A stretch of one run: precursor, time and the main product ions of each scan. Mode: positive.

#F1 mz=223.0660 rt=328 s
<masses>181.0888 91.0571 97.9730 111.0433 208.1094 115.0581 121.0716 145.0634 121.0649 163.0825 139.0744 177.0922 116.0579 209.1289 151.0781 135.0877 163.0742 93.0684</masses>
<heights>100 83 66 61 48 31 28 26 22 18 17 16 15 15 13 12 12 12</heights>

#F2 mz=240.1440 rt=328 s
<masses>225.1542 210.1327 224.1416 184.1132 211.1316 210.1239 185.1180 226.1505 224.1550 235.7464 98.0989 185.1260 226.1612 141.0701 212.1462 81.0672 139.0765 194.1551</masses>
<heights>100 60 34 29 28 27 15 10 10 9 8 8 8 7 7 6 5 5</heights>

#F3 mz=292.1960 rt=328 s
<masses>274.2193 275.2241 246.2191 275.2128 159.0989 164.1514 246.2352 247.2322</masses>
<heights>100 13 8 6 5 5 4 4</heights>

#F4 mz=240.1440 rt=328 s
<masses>225.1512 210.1315 224.1460 184.1157 211.1328 226.1534 225.1672 196.1135 184.1053 98.0958 129.0233 171.0983 212.1411 141.0778 194.1034 225.1196 81.0693 196.0850</masses>
<heights>100 93 64 26 21 16 15 12 11 11 10 9 8 8 6 6 5 5</heights>

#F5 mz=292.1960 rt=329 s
<masses>274.2188 246.2264 120.0821 179.1182 167.0716 275.2157 163.1318 204.0794 233.1620 166.0195 205.1803 210.0874 103.0594 105.0407 262.8635 119.0819 225.0750 248.9332</masses>
<heights>100 32 14 12 9 8 8 8 7 6 6 6 5 5 5 5 5 5</heights>

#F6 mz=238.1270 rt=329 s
<masses>222.1304 223.1357 208.1124 182.0955 195.1077 223.1489 136.8992 224.1469 196.1161 208.1212 209.1231 91.0586 209.1304 188.1439 180.0726 125.0593 194.1053 210.1351</masses>
<heights>100 51 30 20 15 11 11 10 10 8 8 7 6 5 5 5 5 4</heights>

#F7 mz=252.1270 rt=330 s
<masses>209.1280 237.1540 121.0085 103.0607 236.1523 119.0877 83.0817 152.1520 108.0610 81.0286 82.0697 191.0715 196.0447 234.1369 154.0217 121.0717 153.1360 192.0609</masses>
<heights>100 89 85 68 63 58 55 46 42 41 39 39 38 38 37 35 35 35</heights>

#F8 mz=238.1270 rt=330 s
<masses>222.1292 223.1335 208.1141 195.1059 223.1458 91.0555 209.1155 224.1434 156.0966 196.1172 111.9676 165.0719 181.0871 67.0579 183.1257 195.0892</masses>
<heights>100 47 16 11 11 10 7 6 6 6 5 5 5 5 4 4</heights>

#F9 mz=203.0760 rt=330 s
<masses>160.0890 145.0659 159.0808 188.0823 161.0931 188.0918 128.0647</masses>
<heights>100 40 27 18 12 7 4</heights>

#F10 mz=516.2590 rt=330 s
<masses>516.2830</masses>
<heights>100</heights>

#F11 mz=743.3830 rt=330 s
<masses>666.3243 659.3212 730.6954 735.3680 520.1862 218.1532 481.2933 498.3647 569.6452 637.8597 700.3134 726.2400 267.0371 247.1744 662.0704 676.2855 529.1298 576.2437</masses>
<heights>100 83 73 73 70 68 67 67 65 65 65 65 60 59 57 51 49 49</heights>

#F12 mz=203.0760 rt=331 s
<masses>160.0885 145.0656 159.0817 188.0835 161.0949 188.0944 189.0892</masses>
<heights>100 46 40 25 9 6 5</heights>

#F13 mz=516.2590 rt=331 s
<masses>516.2827</masses>
<heights>100</heights>

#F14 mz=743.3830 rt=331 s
<masses>525.1804 454.8998 537.1406 712.8574 468.1938 635.3260 670.4432 658.6090 447.0821 360.0913 405.2240 661.9454 717.2203 592.3298 385.1033 399.0939 527.2678 698.3979</masses>
<heights>100 64 53 53 49 48 47 38 36 35 34 32 32 31 29 28 28 28</heights>

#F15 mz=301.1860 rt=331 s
<masses>131.0858 157.1013 185.1321 227.1788 171.1170 119.0876 133.1023 143.0833 129.0726 91.0545 283.2092 143.0923 147.1175 95.0878 105.0691 169.1088 213.1660 135.1207</masses>
<heights>100 70 58 53 46 46 43 32 30 30 29 26 23 23 22 21 20 19</heights>

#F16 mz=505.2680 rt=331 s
<masses>505.2734 133.0877 144.0786 177.1169 89.0561 203.1544 178.1239 422.3247 431.1988 309.1190 351.7431 225.1670 401.0332 427.9380 120.0882 385.0505 395.2072 93.0724</masses>
<heights>100 62 58 37 20 17 16 13 11 10 10 9 9 9 9 9 9 9</heights>

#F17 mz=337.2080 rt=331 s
<masses>275.2026 119.0885 227.1797 133.1040 159.1167 131.0882 169.1040 157.0987 227.1419 301.2141 171.1176 157.1078 161.1385 213.1260 134.1094 121.1036 135.1142 183.1196</masses>
<heights>100 71 67 65 52 49 47 42 39 38 37 37 34 30 29 29 28 25</heights>

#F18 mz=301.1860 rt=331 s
<masses>227.1806 119.0858 157.1010 131.0859 171.1131 185.1331 171.1228 129.0700 155.0850 133.1078 143.0848 213.1272 228.1840 283.2049 133.1003 213.1655 301.1850 159.1158</masses>
<heights>100 92 85 65 61 50 50 43 42 40 36 34 32 30 29 29 29 27</heights>

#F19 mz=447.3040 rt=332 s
<masses>129.1025 86.1005 242.1891 199.1814 86.0954 87.1028 185.1287 292.2531 389.2245 360.2591 105.0721 192.9953 298.2105 330.7143 376.8154 377.2986 406.1919 361.2369</masses>
<heights>100 41 28 25 23 18 15 15 12 11 10 10 10 10 9 9 9 9</heights>

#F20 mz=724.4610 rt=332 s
<masses>707.4453 133.0840 177.1130 708.4431 708.4670 89.0611 275.1891 187.1358 724.4638 231.1577 87.0472 283.1866 221.1332 265.1648 131.0683 425.2754 231.1706 99.0883</masses>
<heights>100 79 54 39 37 35 26 23 22 18 14 13 13 12 11 11 10 9</heights>

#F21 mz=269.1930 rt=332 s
<masses>152.1089 124.1118 100.1137 107.0931 83.0881 97.1010 91.0574 153.1097 79.0565 107.0842 135.0852 79.0517 144.0649 153.0920 55.0569 133.0675 125.0984 252.1833</masses>
<heights>100 55 20 20 17 14 13 13 13 13 13 11 11 10 10 10 9 8</heights>

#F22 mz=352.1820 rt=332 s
<masses>265.1209 271.1470 335.2620 278.0638 334.2000 137.0783 117.0696 236.1411 192.1489 270.0171 325.2575 265.0803 309.0858 193.0383 232.0641 159.0442 320.0759 93.0714</masses>
<heights>100 90 77 70 60 55 54 53 51 50 50 49 47 42 40 36 35 33</heights>

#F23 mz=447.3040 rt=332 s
<masses>129.1029 86.0974 269.1917 402.2653 114.0966 137.0564 401.2577 418.1143 385.2570 407.2040 223.1764 355.2731 217.0976 147.0449 163.1219 193.1573 406.2136 276.2028</masses>
<heights>100 93 58 53 50 42 40 37 36 36 34 34 33 31 31 31 31 30</heights>

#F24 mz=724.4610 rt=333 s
<masses>133.0866 707.4632 177.1138 707.4332 275.1862 231.1619 708.4427 99.0863 469.3064 265.1652 221.1393 708.4681 724.4692 89.0605 327.2067 221.1524 283.1806 231.1734</masses>
<heights>100 83 70 50 38 31 30 24 19 18 17 15 15 14 13 11 11 10</heights>

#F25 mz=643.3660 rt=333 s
<masses>616.8406 599.2181 544.1627 613.1529 546.2650 452.1513 266.1137 478.1885 187.1372 301.1345 494.0974 302.0487 187.0644 405.2708 351.0920 419.0864 581.1402 377.1954</masses>
<heights>100 76 74 70 61 58 56 56 50 50 50 48 47 47 45 45 45 42</heights>

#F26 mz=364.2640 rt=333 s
<masses>346.2978 328.2899 104.0690 347.2990 74.0617 104.0741 346.2758 310.2718 347.1805 228.2479 292.2607 319.1905 283.1363 332.1838 210.1571 133.1021 250.8254 277.1474</masses>
<heights>100 29 19 16 15 13 11 11 11 11 11 10 10 9 9 8 8 8</heights>

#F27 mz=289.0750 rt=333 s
<masses>182.1166 135.0597 95.0908 245.1228 169.0756 272.2115 174.0372 90.0148 105.0657 253.1991 185.0453 203.1795 230.1073 129.0603 159.1189 184.0782 230.1297 109.1003</masses>
<heights>100 72 61 49 47 41 38 36 35 34 33 32 32 28 27 27 27 26</heights>

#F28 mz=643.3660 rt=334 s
<masses>576.7240 444.1211 184.1781 296.1331 627.2610 528.0975 442.2069 264.0699 422.7405 132.0649 433.1946 627.2836 603.7709 399.1115 141.0787 371.0768 596.1863 96.0455</masses>
<heights>100 98 77 59 57 56 48 47 47 42 42 41 37 36 34 34 34 32</heights>

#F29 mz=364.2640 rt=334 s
<masses>346.2924 346.3110 347.1859 249.1729 347.3070 74.0618 328.2923 176.1209 91.0583 347.3613 69.0703 322.2097 323.1139 272.2034 180.1417 137.0970 167.0899 305.1441</masses>
<heights>100 28 28 27 27 23 17 16 15 15 14 14 13 12 12 12 12 11</heights>

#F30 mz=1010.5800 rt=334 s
<masses>1010.5925 406.1737 941.5109 907.7270 754.8132 637.1517 968.4222 702.2620 827.2239 229.1574 802.4010 903.9924 984.9360 987.1671 468.0827 626.2454 896.8846 324.0846</masses>
<heights>100 10 9 7 7 6 6 6 6 6 6 6 6 6 5 5 5 5</heights>

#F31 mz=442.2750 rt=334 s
<masses>169.1243 125.0969 89.0586 442.2809 187.1354 275.1853 425.2726 151.0689 170.1329 296.2160 133.0923 197.1379 424.2782 187.1236 94.0720 145.1022 184.1342 151.0472</masses>
<heights>100 31 24 18 16 13 12 11 11 8 8 8 8 8 8 7 7 7</heights>

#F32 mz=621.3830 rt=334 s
<masses>603.3932 585.4063 585.3688 604.3920 265.1727 186.0642 535.2811 586.3836 453.3453 493.3110 590.8817 525.3638 579.7820 442.1100 567.3868 177.1757 543.3743 570.7335</masses>
<heights>100 39 35 28 18 17 16 16 16 15 14 13 12 12 12 12 11 11</heights>

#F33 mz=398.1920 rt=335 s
<masses>357.2027 398.1866 358.2159 264.0755 164.0765 123.1201 310.1697 328.2072 380.1856 381.1327 163.0762 145.1014 296.2235 381.2025 158.0842 231.1368 300.0488 223.1403</masses>
<heights>100 74 46 42 34 32 30 29 28 27 27 26 24 22 21 21 20 19</heights>

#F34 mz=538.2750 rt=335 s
<masses>538.2964</masses>
<heights>100</heights>

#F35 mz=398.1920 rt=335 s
<masses>357.2080 211.1506 192.9575 202.9879 262.1517 357.1679 125.0740 164.0862 165.0582 304.0607 319.2459 321.0770 234.1196 279.9880 194.1277 97.0686 369.0720 225.0826</masses>
<heights>100 55 48 48 47 43 41 41 40 39 39 39 38 38 36 34 33 32</heights>

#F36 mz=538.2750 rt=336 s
<masses>538.2949</masses>
<heights>100</heights>

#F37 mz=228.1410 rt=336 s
<masses>213.1522 212.1464 198.1307 185.1221 199.1377 214.1536 171.1050 105.0778 186.1298 170.0930 185.1339</masses>
<heights>100 42 13 11 10 10 9 6 6 5 5</heights>

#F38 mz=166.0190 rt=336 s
<masses>111.0461 96.0213 84.9583 138.0556 139.0522 84.9656 68.0244 68.0291 123.0371 84.0153 80.0132 110.0647 84.9417 138.0696 112.0461 66.0366 137.0438 110.0861</masses>
<heights>100 85 55 18 15 14 14 14 14 13 11 10 10 10 9 7 7 6</heights>

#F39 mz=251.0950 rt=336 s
<masses>223.1415 209.0725 210.1353 126.9925 123.0459 236.1405 232.1299 105.0708 195.1081 173.1417 141.0677 205.0723 193.1087 218.0946 223.0966 121.0947 196.0868 159.0754</masses>
<heights>100 70 70 63 55 50 49 48 48 42 40 39 37 36 34 33 30 28</heights>

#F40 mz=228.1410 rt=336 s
<masses>213.1496 213.1602 185.1251 198.1316 214.1599 212.1425 171.1063 199.1338 214.1725 198.1444 111.0823 170.0940 184.1044 100.9559 171.1148</masses>
<heights>100 30 21 19 17 16 14 12 6 6 6 5 4 4 4</heights>

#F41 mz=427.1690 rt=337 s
<masses>253.1089 197.0761 193.0907 391.1672 183.0696 409.1845 195.1546 254.1188 411.1720 175.1555 231.1383 121.1020 210.1494 313.0639 387.1789 157.0843 267.1172 251.1376</masses>
<heights>100 75 29 26 25 24 20 19 19 18 18 17 16 16 15 14 14 14</heights>

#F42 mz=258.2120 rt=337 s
<masses>100.1127 142.1641 142.1538 240.1767 100.1259 78.9879 225.0928 143.1710 169.1036 101.1215 78.9740 131.0869 115.0564 197.1286 147.0860 229.1518 149.0146 107.0504</masses>
<heights>100 85 31 31 14 10 9 8 8 8 7 7 7 7 7 7 7 6</heights>

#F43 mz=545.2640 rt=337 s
<masses>516.2745 109.1101 221.1681 201.1277 470.3166 505.1970 86.0573 519.0649 145.0792 532.3625 132.0407 305.1729 482.2483 465.1106 273.1366 305.6780 527.1824 85.0687</masses>
<heights>100 96 91 76 71 69 67 65 64 64 60 60 55 53 49 49 49 47</heights>

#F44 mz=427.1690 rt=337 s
<masses>331.1643 245.1409 164.0824 267.1274 253.0998 183.0669 252.0700 239.0903 197.0730 292.0731 409.2368 387.1858 261.1632 352.1962 157.0883 231.1241 135.1154 198.0866</masses>
<heights>100 91 89 76 63 55 52 49 46 45 45 44 43 38 37 37 34 34</heights>

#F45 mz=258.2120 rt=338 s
<masses>142.1599 100.1158 100.1071 184.1175 120.0292 101.1226 159.1207 86.0962 176.1479 244.1165 181.1677 240.1776 241.1741 227.0466 83.0541 151.0741 216.0903 222.1333</masses>
<heights>100 82 43 21 19 14 13 11 11 11 10 10 9 8 8 7 7 7</heights>

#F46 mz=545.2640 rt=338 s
<masses>545.2626 446.0215 529.2173 478.0987 313.1584 182.0182 501.2836 110.0722 159.1301 340.1130 509.3888 175.1254 361.2045 526.4348 103.0371 447.2360 291.0811 320.2263</masses>
<heights>100 95 81 45 37 34 34 31 31 31 29 28 28 28 27 27 26 26</heights>

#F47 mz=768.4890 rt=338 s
<masses>751.4688 133.0881 89.0614 177.1102 275.1793 752.4619 221.1451 143.1144 231.1617 187.1328 177.1192 752.4968 768.4882 707.4653 89.0676 407.2659 746.7310 221.1372</masses>
<heights>100 62 31 27 13 13 12 12 11 11 9 8 8 8 7 6 6 6</heights>

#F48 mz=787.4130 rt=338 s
<masses>670.3900 298.1132 606.7401 215.1543 336.0995 502.9633 602.3035 634.2883 571.2404 385.2077 691.1165 562.1790 684.7969 534.4652 606.1483 665.5192 641.4302 674.2870</masses>
<heights>100 90 78 73 70 68 67 62 60 58 58 57 53 50 50 50 47 47</heights>

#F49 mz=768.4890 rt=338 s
<masses>751.4689 133.0845 752.4715 177.1151 768.4993 177.1075 133.0934 557.3864 240.1161 319.2099 188.1388 752.2704 231.1503 275.1861 119.0801 729.0049 320.2232 619.4122</masses>
<heights>100 64 54 46 38 17 15 10 10 9 8 8 7 7 6 6 6 6</heights>

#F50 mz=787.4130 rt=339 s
<masses>711.3334 744.9685 493.1763 655.1432 766.3705 576.2704 677.3274 686.8436 728.1346 177.0573 573.0721 723.0310 745.2291 397.0853 729.3041 277.0817 371.1109 767.7198</masses>
<heights>100 96 94 90 84 82 82 80 80 76 76 76 76 71 71 67 65 63</heights>

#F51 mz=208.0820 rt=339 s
<masses>193.0887 84.9603 192.0809 165.0708 152.0625 191.0753 194.0933 206.0974 166.0762</masses>
<heights>100 21 18 17 10 9 9 7 6</heights>

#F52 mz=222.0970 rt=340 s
<masses>207.1052 206.0988 165.0685 208.1093 191.0693 220.1101</masses>
<heights>100 17 9 8 5 5</heights>

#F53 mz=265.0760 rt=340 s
<masses>83.0501 203.1077 139.0408 160.0892 188.0885 159.0845 188.0808 135.0445 128.0620 143.0865 131.0871 145.0626 117.0704 166.0152 219.0976 130.0827 141.0721 150.0382</masses>
<heights>100 89 79 57 46 30 26 24 21 20 15 13 13 11 10 10 10 10</heights>

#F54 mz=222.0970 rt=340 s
<masses>207.1037 206.1018 208.1109 165.0738 206.0912 166.0777</masses>
<heights>100 8 7 7 6 4</heights>

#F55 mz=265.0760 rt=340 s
<masses>83.0495 139.0404 203.1070 188.0820 131.0853 160.0890 128.0608 166.0156 135.0432 117.0684 173.0970 91.0581 172.0917 143.0851 141.0703 159.0775 204.1205 105.0790</masses>
<heights>100 67 65 46 30 27 19 15 13 11 11 10 9 8 8 7 7 7</heights>

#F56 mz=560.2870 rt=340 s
<masses>560.3077</masses>
<heights>100</heights>

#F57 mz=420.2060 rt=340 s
<masses>121.0308 295.1784 119.0318 279.2391 185.1325 149.0221 378.2029 149.0682 319.0129 184.0498 207.0447 341.2567 133.0655 269.1827 343.1889 375.2173 100.1136 191.1445</masses>
<heights>100 91 79 60 49 48 48 45 45 44 44 44 43 42 42 41 40 39</heights>

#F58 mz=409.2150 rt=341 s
<masses>409.2183 328.1875 328.2027 336.1372 345.1494 224.1225 393.2179 373.2309 368.2003 395.2238 333.2006 144.0761 253.1932 330.1749 127.0819 264.2141 171.1189 391.2037</masses>
<heights>100 37 30 26 23 23 21 20 19 18 17 16 15 15 14 14 13 13</heights>

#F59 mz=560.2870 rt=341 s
<masses>560.3082</masses>
<heights>100</heights>

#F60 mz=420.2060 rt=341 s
<masses>189.0598 403.2222 183.0694 271.1677 407.1431 211.0365 282.2010 302.1186 189.0523 175.0784 247.1048 283.7859 402.0974 403.1803 349.3102 241.1495 277.0768 177.1542</masses>
<heights>100 60 59 55 49 46 40 40 38 38 38 37 37 37 35 34 34 30</heights>

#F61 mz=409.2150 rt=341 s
<masses>328.2005 89.0610 305.1676 369.1828 96.0498 328.1877 95.0865 349.1905 87.0475 292.1925 393.1973 193.0399 393.2232 167.1144 123.0808 176.0563 328.1545 381.2023</masses>
<heights>100 93 50 50 45 45 38 35 34 34 31 31 31 30 29 28 28 28</heights>

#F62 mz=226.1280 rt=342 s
<masses>210.1294 196.1087 211.1331 171.1092 185.1215 170.1012 211.1251 157.0918 197.1167 183.1080 167.0735 212.1396 158.0908 156.0889 157.0854 141.0808 169.0977 182.0966</masses>
<heights>100 51 40 21 19 15 13 13 12 12 12 9 9 9 9 8 7 7</heights>

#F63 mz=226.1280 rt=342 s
<masses>210.1269 196.1123 211.1323 183.1120 182.0938 211.1518 197.1191 98.9616 184.1142 184.1024 185.1228 170.0983 170.0881 210.1445 198.1248 91.0535 209.1055 99.9745</masses>
<heights>100 98 59 40 37 29 25 21 21 20 20 17 17 17 15 14 13 12</heights>

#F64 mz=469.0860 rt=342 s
<masses>237.0761 193.0597 193.0511 193.0434 238.0746 83.0918 321.0940 99.0455</masses>
<heights>100 13 11 8 8 4 4 4</heights>

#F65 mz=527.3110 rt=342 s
<masses>209.0682 356.9991 180.1849 473.2359 497.1366 231.1364 128.0669 127.0754 178.0580 192.0486 281.1514 386.7008 407.1656 161.1388 399.7945 436.1905 445.1313 492.8754</masses>
<heights>100 97 95 88 82 77 70 63 63 57 55 55 55 52 52 52 50 50</heights>

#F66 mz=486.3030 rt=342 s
<masses>169.1244 231.1667 125.0984 451.1171 187.1358 403.6701 427.2927 97.1073 293.7192 469.3287 143.1064 170.1333 120.0956 205.1547 357.1748 205.1663 169.1040 276.1935</masses>
<heights>100 25 25 18 15 14 13 13 13 13 13 12 11 11 11 10 10 10</heights>

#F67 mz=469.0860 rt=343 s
<masses>237.0764 193.0499 193.0647 149.0242</masses>
<heights>100 36 9 7</heights>

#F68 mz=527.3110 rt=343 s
<masses>527.3080 484.3677 248.0604 495.1122 403.2040 509.2569 365.1648 485.1571 340.1555 483.1274 119.9585 487.3094 257.0594 351.7800 274.1246 359.9870 403.3010 382.1627</masses>
<heights>100 91 46 31 31 29 26 24 21 20 18 17 17 17 16 16 16 16</heights>

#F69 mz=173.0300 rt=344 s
<masses>127.0539 115.0531 128.0566 115.0625 128.0648 117.0667 91.0557 127.0645 131.0588 80.9713 116.0625 158.0982 117.0743 116.0559 144.0547 91.0628 132.0621 126.0458</masses>
<heights>100 63 28 21 20 14 14 14 10 8 8 6 6 6 6 6 6 5</heights>

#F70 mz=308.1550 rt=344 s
<masses>234.1517 262.1798 262.1933 221.1414 292.1632 263.1855 206.1200 165.1028 236.0988 123.0828 173.1036 133.0767 134.0548 246.1429 111.0432 165.0947 292.1540 266.1423</masses>
<heights>100 65 60 50 31 28 24 24 22 22 21 19 18 18 17 16 15 14</heights>

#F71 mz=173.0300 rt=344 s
<masses>127.0567 115.0578 115.0502 91.0552 128.0610 117.0706 116.0626 126.0501 131.0559 106.0623 144.0570</masses>
<heights>100 41 25 23 22 15 9 7 5 4 4</heights>

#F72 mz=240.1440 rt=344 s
<masses>210.1279 225.1496 211.1347 224.1423 112.1142 182.0906 196.1114 182.1015 197.1237 159.0294 225.1605 196.1191</masses>
<heights>100 21 18 13 11 10 8 7 7 7 7 6</heights>

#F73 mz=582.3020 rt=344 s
<masses>330.2006 145.1102 257.0620</masses>
<heights>100 85 77</heights>

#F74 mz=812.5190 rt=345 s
<masses>795.4966 796.5025 133.0884 812.5232 177.1200 177.1114 795.5332 89.0615 113.0972 645.4055 187.1382 796.4657 766.3356 601.3636 319.2252 364.2484 707.4528 363.2496</masses>
<heights>100 54 54 53 33 28 18 16 15 13 11 9 9 8 7 7 6 6</heights>

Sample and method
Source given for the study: cover crops
Preparation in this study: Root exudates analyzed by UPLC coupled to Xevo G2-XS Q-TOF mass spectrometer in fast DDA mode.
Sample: material: root exudate
Project: CoverCrop RootExudates LCMS/MS DDA
